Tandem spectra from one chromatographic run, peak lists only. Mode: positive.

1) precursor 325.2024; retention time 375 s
125.9966 = 17; 162.0106 = 8; 167.1360 = 6; 249.0535 = 12; 264.1470 = 5; 265.2546 = 15; 267.0639 = 12; 267.1344 = 11; 283.2682 = 21; 303.0124 = 10; 303.0344 = 14; 316.9178 = 5; 325.2013 = 100

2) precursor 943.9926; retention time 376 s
166.0941 = 91; 218.0881 = 100; 233.0731 = 97; 247.1290 = 75; 248.1308 = 60; 265.2945 = 31; 265.3227 = 25; 282.2087 = 90; 287.8633 = 35; 309.8588 = 56; 326.9761 = 71; 337.1023 = 74; 365.1370 = 62; 366.1122 = 46; 371.8536 = 38; 403.7766 = 19; 546.1691 = 93; 604.1199 = 28; 790.1335 = 54; 826.5923 = 29

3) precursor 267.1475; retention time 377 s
239.0086 = 80; 245.0362 = 100

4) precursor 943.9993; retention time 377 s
175.0441 = 12; 261.0892 = 12; 273.1538 = 9; 281.0721 = 9; 316.7659 = 13; 334.9969 = 6; 337.0470 = 8; 337.1050 = 9; 340.1108 = 15; 351.1754 = 9; 365.1184 = 11; 416.9996 = 5; 419.1907 = 10; 442.9507 = 8; 495.1457 = 5; 515.4207 = 9; 517.2625 = 5; 541.0403 = 11; 558.2930 = 4; 601.0333 = 5; 610.3326 = 4; 631.6069 = 3; 633.6581 = 4; 740.2353 = 4; 829.2225 = 7; 856.9960 = 8; 943.9899 = 100

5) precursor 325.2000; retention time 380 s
93.0676 = 9; 95.0892 = 21; 125.0993 = 6; 143.0817 = 16; 156.9779 = 6; 247.2278 = 4; 255.0392 = 21; 265.2565 = 10; 283.0033 = 5; 323.1854 = 19; 325.2001 = 100

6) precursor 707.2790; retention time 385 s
337.0914 = 16; 338.1160 = 5; 365.1326 = 100; 366.1447 = 19; 367.1499 = 5; 373.0065 = 5; 408.9380 = 5

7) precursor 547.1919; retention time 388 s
233.0824 = 11; 337.1048 = 100; 338.1100 = 16

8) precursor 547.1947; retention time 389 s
233.0746 = 26; 336.9953 = 5; 337.1024 = 100; 338.0526 = 5; 338.1070 = 22

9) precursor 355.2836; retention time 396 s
105.0308 = 22; 233.0673 = 6; 253.2943 = 34; 254.7804 = 8; 265.2573 = 32; 285.1362 = 30; 295.2637 = 9; 324.0928 = 6; 331.3165 = 36; 332.2936 = 37; 349.2739 = 18; 353.0570 = 20; 353.2293 = 26; 355.2787 = 100

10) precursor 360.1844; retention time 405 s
105.0285 = 12; 106.0368 = 12; 163.0024 = 4; 163.0304 = 8; 163.0711 = 100; 164.0821 = 13; 297.1029 = 12; 343.1584 = 13; 358.2958 = 12; 358.3256 = 10

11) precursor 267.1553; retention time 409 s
267.0906 = 16; 267.1617 = 100; 267.1934 = 16

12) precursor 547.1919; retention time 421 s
233.0734 = 18; 337.1063 = 100; 338.1099 = 14

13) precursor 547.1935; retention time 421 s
233.0814 = 17; 337.1011 = 100; 338.0695 = 7; 338.1087 = 34; 339.1078 = 9

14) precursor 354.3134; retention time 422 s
117.0812 = 30; 141.1136 = 32; 230.1465 = 19; 233.0748 = 46; 247.2097 = 30; 283.1336 = 12; 289.2511 = 27; 312.2014 = 36; 313.2838 = 42; 313.6794 = 13; 331.1197 = 46; 331.2579 = 17; 331.3084 = 87; 332.3092 = 46; 349.2908 = 29; 354.3093 = 100

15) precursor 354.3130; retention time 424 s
77.0076 = 14; 99.0563 = 22; 113.0111 = 27; 230.1453 = 24; 233.0800 = 8; 265.2443 = 10; 272.1927 = 16; 313.2624 = 12; 313.6721 = 8; 314.2976 = 17; 315.1951 = 10; 329.3600 = 5; 331.3019 = 100; 332.2486 = 14; 332.2916 = 15; 333.3077 = 15; 350.3026 = 6; 354.3129 = 42

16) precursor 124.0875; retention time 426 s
124.0435 = 12; 124.0888 = 100

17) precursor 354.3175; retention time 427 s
113.0824 = 49; 115.0433 = 27; 135.0873 = 44; 203.0626 = 50; 222.0647 = 26; 233.0768 = 40; 293.0800 = 30; 295.2418 = 50; 296.1505 = 45; 301.9206 = 16; 313.2286 = 24; 313.3041 = 45; 315.3022 = 34; 331.2947 = 100; 332.3070 = 42; 336.3156 = 32; 338.3481 = 64; 349.3171 = 28

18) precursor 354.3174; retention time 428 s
95.0191 = 23; 154.1700 = 25; 187.1026 = 25; 219.1384 = 20; 223.2059 = 19; 240.2366 = 21; 303.3115 = 15; 313.2755 = 9; 314.1055 = 6; 319.2022 = 20; 331.2998 = 100; 332.2957 = 16; 338.3032 = 16; 338.3387 = 54

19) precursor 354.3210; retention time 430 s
95.0115 = 28; 217.0852 = 12; 222.0489 = 35; 231.1538 = 30; 233.0564 = 19; 279.2400 = 19; 313.2920 = 12; 331.3064 = 100; 332.2871 = 42; 333.2892 = 24; 338.3119 = 28; 349.3112 = 21; 351.2957 = 15; 352.1127 = 23; 352.3169 = 16

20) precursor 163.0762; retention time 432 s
105.0332 = 58; 163.0744 = 100

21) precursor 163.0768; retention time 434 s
106.0388 = 21; 133.9730 = 15; 163.0779 = 100

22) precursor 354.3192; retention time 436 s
97.0990 = 10; 124.0698 = 14; 131.0757 = 10; 137.0805 = 17; 187.0715 = 9; 216.1119 = 11; 230.0192 = 10; 230.1398 = 18; 275.0528 = 14; 285.1683 = 6; 311.2734 = 5; 331.3064 = 100; 332.3037 = 16; 333.9872 = 8; 345.7228 = 5; 349.2945 = 12; 349.3226 = 9; 352.3246 = 8; 354.3199 = 30

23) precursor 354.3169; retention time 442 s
82.9461 = 11; 216.9299 = 10; 233.0750 = 14; 237.0774 = 22; 253.2969 = 14; 281.2328 = 19; 295.2766 = 15; 313.2936 = 34; 331.2449 = 16; 331.3071 = 100; 350.2334 = 10

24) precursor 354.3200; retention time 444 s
100.0650 = 13; 147.0850 = 15; 160.1008 = 14; 216.9159 = 9; 217.0839 = 14; 219.0619 = 12; 230.1344 = 4; 230.1560 = 9; 255.1189 = 13; 273.0934 = 7; 311.0132 = 8; 313.3011 = 9; 317.7821 = 3; 325.0142 = 11; 331.2065 = 13; 331.2504 = 15; 331.3067 = 67; 332.3077 = 18; 349.2987 = 8; 350.3030 = 10; 350.3310 = 10; 352.2451 = 15; 352.3497 = 5; 354.3157 = 100

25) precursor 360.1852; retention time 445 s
74.9484 = 6; 163.0437 = 11; 163.0755 = 100; 233.0666 = 18; 299.2647 = 8; 300.1643 = 12; 343.1421 = 19

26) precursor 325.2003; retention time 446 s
153.1286 = 12; 199.1616 = 12; 206.8989 = 13; 227.1473 = 14; 231.0676 = 10; 265.1102 = 16; 265.2595 = 17; 283.2092 = 11; 283.2555 = 21; 284.2738 = 5; 289.1774 = 11; 307.1966 = 15; 325.2040 = 100

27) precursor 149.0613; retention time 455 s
105.0347 = 32; 149.0618 = 100

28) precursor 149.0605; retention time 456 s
105.0266 = 28; 149.0594 = 100

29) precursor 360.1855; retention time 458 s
91.0541 = 9; 158.9651 = 10; 163.0760 = 100; 164.0554 = 10; 164.0840 = 17; 341.2996 = 11

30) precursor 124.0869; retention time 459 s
123.1241 = 4; 123.1549 = 4; 124.0408 = 10; 124.0586 = 16; 124.0892 = 100

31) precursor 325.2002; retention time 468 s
80.9370 = 10; 244.1304 = 10; 265.0922 = 6; 266.2430 = 11; 267.1516 = 7; 298.0674 = 7; 323.1860 = 20; 325.1998 = 100

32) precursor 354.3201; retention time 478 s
77.0070 = 15; 96.0197 = 13; 103.0597 = 16; 113.0844 = 9; 123.0428 = 11; 147.0828 = 9; 154.1044 = 11; 181.1943 = 10; 184.0466 = 9; 185.0601 = 10; 217.0732 = 15; 226.9547 = 11; 233.0767 = 7; 233.1860 = 9; 244.2107 = 7; 257.2362 = 9; 285.2616 = 10; 300.9753 = 10; 306.0622 = 9; 313.2633 = 9; 313.2943 = 23; 315.2925 = 13; 331.3024 = 100; 332.2885 = 24; 332.3092 = 36; 334.3039 = 6; 352.3535 = 7; 354.3219 = 96

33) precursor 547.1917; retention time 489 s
146.9999 = 5; 233.0081 = 4; 233.0756 = 21; 234.0739 = 5; 236.1300 = 5; 337.1043 = 100; 338.0355 = 7; 338.1073 = 24; 340.1202 = 5; 365.1476 = 4; 394.8377 = 4; 420.2248 = 4; 502.2036 = 5; 523.1780 = 5

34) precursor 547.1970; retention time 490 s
233.0748 = 14; 262.1146 = 5; 307.1382 = 5; 337.1059 = 100; 338.1116 = 29; 339.1090 = 8

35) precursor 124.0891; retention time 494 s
123.0587 = 4; 123.0903 = 10; 123.9653 = 2; 124.0222 = 3; 124.0493 = 11; 124.0876 = 100

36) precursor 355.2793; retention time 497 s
111.0727 = 75; 125.0770 = 59; 162.9045 = 71; 218.8764 = 29; 223.0483 = 65; 255.2169 = 52; 288.7371 = 21; 312.9514 = 41; 313.2804 = 51; 329.9460 = 51; 331.1661 = 73; 331.2323 = 72; 331.2866 = 100; 332.2509 = 52; 332.2886 = 59; 333.3080 = 42; 337.8021 = 21; 349.2796 = 58; 349.3348 = 100

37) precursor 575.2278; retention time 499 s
97.0632 = 9; 174.9075 = 11; 175.1395 = 6; 233.0742 = 10; 234.0901 = 7; 261.0769 = 7; 261.1085 = 27; 331.2069 = 5; 337.1042 = 100; 337.2064 = 4; 338.0696 = 6; 338.1131 = 25; 339.1267 = 5; 340.1230 = 7; 365.1433 = 66; 366.1363 = 34; 535.0461 = 5; 539.4531 = 6; 573.3731 = 5; 573.4348 = 8

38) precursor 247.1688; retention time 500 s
113.0394 = 18; 124.0230 = 12; 124.0861 = 100; 124.1539 = 4; 166.1247 = 12; 169.0085 = 7; 189.1040 = 14; 206.1341 = 12; 212.7722 = 5; 247.1716 = 55

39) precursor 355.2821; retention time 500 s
107.0798 = 19; 148.0916 = 8; 249.0707 = 14; 290.0265 = 12; 293.2589 = 19; 313.2802 = 14; 331.2773 = 25; 349.3148 = 15; 353.0767 = 11; 355.2849 = 100

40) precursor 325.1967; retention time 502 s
153.1348 = 4; 173.1009 = 20; 183.0983 = 18; 261.9024 = 18; 263.1473 = 18; 325.1944 = 100

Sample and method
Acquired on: maXis
This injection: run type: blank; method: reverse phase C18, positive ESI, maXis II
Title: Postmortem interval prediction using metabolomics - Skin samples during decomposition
